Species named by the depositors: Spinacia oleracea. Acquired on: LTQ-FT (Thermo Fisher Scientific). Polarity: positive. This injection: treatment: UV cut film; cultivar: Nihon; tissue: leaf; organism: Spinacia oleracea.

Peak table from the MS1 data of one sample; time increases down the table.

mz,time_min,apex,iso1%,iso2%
691.065,42.58,1.7e4,-,-
789.784,42.58,1.4e4,-,-
368.574,42.58,7.9e3,-,-
1382.112,42.61,9.7e3,-,-
691.084,42.64,1.6e4,-,-
789.803,42.64,1.4e4,-,-
1105.699,42.64,1.2e4,-,-
394.905,42.67,1.3e4,-,-
309.998,42.69,1.9e4,-,-
614.291,42.72,2.0e4,-,-
552.860,42.72,1.7e4,-,-
151.433,42.72,1.2e4,-,-
253.535,42.72,1.0e4,37,-
425.278,42.75,1.3e4,-,-
502.599,42.75,1.2e4,-,-
460.718,42.75,1.1e4,-,-
454.285,42.77,2.3e4,25,-
308.001,42.77,1.8e4,-,-
614.273,42.77,1.7e4,-,-
552.843,42.77,1.3e4,-,-
788.606,42.77,1.1e4,-,-
394.892,42.77,1.0e4,-,-
454.303,42.77,8.1e3,-,-
425.272,42.77,7.8e3,-,-
1213.876,42.80,2.9e4,73,28
691.072,42.80,2.1e4,-,-
1382.099,42.80,1.1e4,-,-
1037.061,42.80,1.1e4,91,-
1239.892,42.80,9.9e3,70,-
425.268,42.80,8.6e3,-,-
227.146,42.83,2.9e4,14,-
691.045,42.83,1.6e4,-,-
614.265,42.83,1.4e4,-,-
1062.569,42.83,9.7e3,55,-
460.706,42.83,9.3e3,-,-
502.586,42.83,8.0e3,-,-
789.792,42.85,1.7e4,-,-
921.419,42.85,1.2e4,-,-
460.713,42.85,8.2e3,-,-
309.998,42.88,1.6e4,-,-
552.852,42.88,1.3e4,-,-
227.148,42.88,1.2e4,-,-
394.899,42.88,9.6e3,-,-
812.421,42.91,1.1e4,-,-
541.282,42.94,2.8e4,-,-
350.117,42.94,2.2e4,-,-
551.855,42.94,1.1e4,-,-
541.613,42.96,1.1e4,-,-
691.084,43.05,1.8e4,-,-
614.300,43.05,1.6e4,-,-
812.546,43.05,1.1e4,-,-
1105.722,43.05,1.0e4,-,-
1382.136,43.05,9.8e3,-,-
921.443,43.05,9.7e3,-,-
614.307,43.08,2.0e4,-,-
691.093,43.08,1.9e4,-,-
552.878,43.08,1.5e4,-,-
502.616,43.08,1.2e4,-,-
394.916,43.08,1.2e4,-,-
460.734,43.08,1.1e4,-,-
425.294,43.08,1.1e4,-,-
368.588,43.08,8.2e3,-,-
789.812,43.10,1.5e4,-,-
381.036,43.10,8.7e3,-,-
394.920,43.10,7.9e3,-,-
788.604,43.13,1.4e4,-,-
1128.619,43.15,2.6e4,61,24
691.105,43.15,1.8e4,-,-
260.170,43.15,1.6e4,19,-
502.625,43.15,9.6e3,-,-
425.299,43.15,8.5e3,-,-
1039.678,43.18,2.1e4,59,25
1279.922,43.18,2.0e4,94,50
308.001,43.18,1.9e4,-,-
614.289,43.18,1.7e4,-,-
1382.118,43.18,1.0e4,-,-
394.910,43.18,9.7e3,-,-
789.793,43.21,1.4e4,-,-
173.450,43.21,1.1e4,-,-
1105.695,43.21,1.0e4,-,-
746.628,43.23,1.3e4,-,-
460.729,43.23,8.4e3,-,-
552.870,43.26,1.4e4,-,-
425.288,43.26,8.8e3,-,-
790.625,43.26,8.5e3,-,-
423.275,43.26,8.3e3,-,-
350.117,43.28,2.1e4,-,-
381.036,43.28,9.8e3,-,-
811.920,43.31,2.9e4,-,-
552.849,43.34,8.7e3,-,-
309.998,43.37,1.7e4,-,-
789.831,43.37,1.3e4,-,-
812.418,43.37,9.8e3,-,-
1105.742,43.37,9.5e3,-,-
1382.162,43.37,8.7e3,-,-
1382.099,43.42,9.8e3,-,-
253.535,43.45,1.2e4,-,-
921.415,43.45,1.0e4,-,-
460.717,43.45,9.1e3,-,-
541.283,43.48,2.7e4,-,-
394.905,43.48,8.8e3,-,-
650.441,43.48,8.6e3,-,-
552.862,43.51,1.2e4,-,-
350.117,43.54,2.4e4,-,-
551.353,43.54,1.4e4,-,-
789.800,43.54,1.3e4,-,-
541.616,43.54,9.7e3,-,-
236.184,43.57,2.1e4,-,-
691.073,43.60,1.7e4,-,-
614.293,43.60,1.6e4,-,-
502.609,43.60,1.1e4,-,-
425.284,43.60,1.0e4,-,-
921.428,43.60,1.0e4,-,-
460.723,43.60,9.4e3,-,-
811.920,43.63,2.9e4,-,-
309.998,43.66,1.7e4,15,-
469.355,43.66,1.6e4,-,-
789.623,43.69,3.1e4,-,-
763.596,43.69,1.1e4,-,-
552.829,43.69,8.1e3,-,-
614.269,43.72,1.8e4,-,-
691.043,43.72,1.6e4,-,-
789.762,43.72,1.3e4,-,-
502.580,43.72,1.1e4,-,-
394.889,43.72,1.1e4,-,-
921.380,43.72,1.0e4,-,-
425.265,43.72,9.9e3,-,-
460.702,43.72,9.1e3,-,-
691.051,43.75,1.6e4,-,-
552.845,43.75,1.6e4,-,-
253.535,43.75,1.1e4,-,-
423.275,43.77,1.7e4,-,-
502.593,43.80,1.1e4,-,-
401.290,43.83,1.3e4,-,-
502.587,43.83,1.1e4,-,-
921.396,43.83,1.0e4,-,-
460.707,43.83,1.0e4,-,-
236.184,43.86,1.9e4,-,-
614.283,43.86,1.6e4,-,-
368.574,43.86,8.9e3,-,-
308.001,43.89,1.7e4,-,-
381.036,43.89,9.4e3,-,-
394.909,43.92,9.3e3,-,-
614.303,43.92,8.9e3,-,-
517.338,43.95,1.2e4,32,-
394.894,43.95,1.2e4,-,-
425.270,43.95,1.1e4,-,-
368.569,43.95,9.1e3,-,-
534.365,43.95,8.7e3,-,-
1382.096,43.98,1.0e4,-,-
394.904,44.01,9.9e3,-,-
460.719,44.01,9.9e3,-,-
691.062,44.03,1.6e4,-,-
614.284,44.03,1.5e4,-,-
253.535,44.03,1.2e4,-,-
691.073,44.06,1.7e4,-,-
614.291,44.06,1.7e4,-,-
380.292,44.06,1.5e4,-,-
552.859,44.06,1.4e4,-,-
789.796,44.06,1.4e4,-,-
425.282,44.06,9.9e3,-,-
1105.691,44.06,9.9e3,-,-
368.576,44.06,8.8e3,-,-
812.420,44.09,9.8e3,-,-
1239.890,44.09,9.6e3,67,33
350.117,44.15,2.1e4,-,-
691.085,44.15,1.7e4,-,-
552.873,44.15,1.4e4,-,-
789.809,44.15,1.3e4,-,-
394.913,44.15,1.1e4,-,-
425.290,44.15,1.1e4,-,-
460.729,44.15,9.8e3,-,-
1105.715,44.15,8.8e3,-,-
757.560,44.24,2.2e4,-,-
691.037,44.24,1.5e4,-,-
614.257,44.24,1.5e4,-,-
502.577,44.24,9.3e3,-,-
460.697,44.24,8.1e3,-,-
541.283,44.29,2.7e4,-,-
236.184,44.29,2.2e4,-,-
308.001,44.29,1.7e4,-,-
691.054,44.32,1.5e4,-,-
614.276,44.32,1.5e4,-,-
789.777,44.32,1.4e4,-,-
394.897,44.32,9.2e3,-,-
921.399,44.32,8.9e3,-,-
460.705,44.32,8.7e3,-,-
1105.669,44.32,8.6e3,-,-
691.061,44.35,1.6e4,-,-
552.851,44.35,1.3e4,-,-
253.535,44.41,1.1e4,43,-
614.292,44.44,1.4e4,-,-
789.798,44.44,1.2e4,-,-
552.864,44.44,1.2e4,-,-
921.425,44.44,8.1e3,-,-
790.625,44.47,1.0e4,-,-
468.309,44.47,9.4e3,-,-
745.624,44.50,2.4e4,-,-
308.001,44.50,1.7e4,20,-
691.045,44.53,1.7e4,-,-
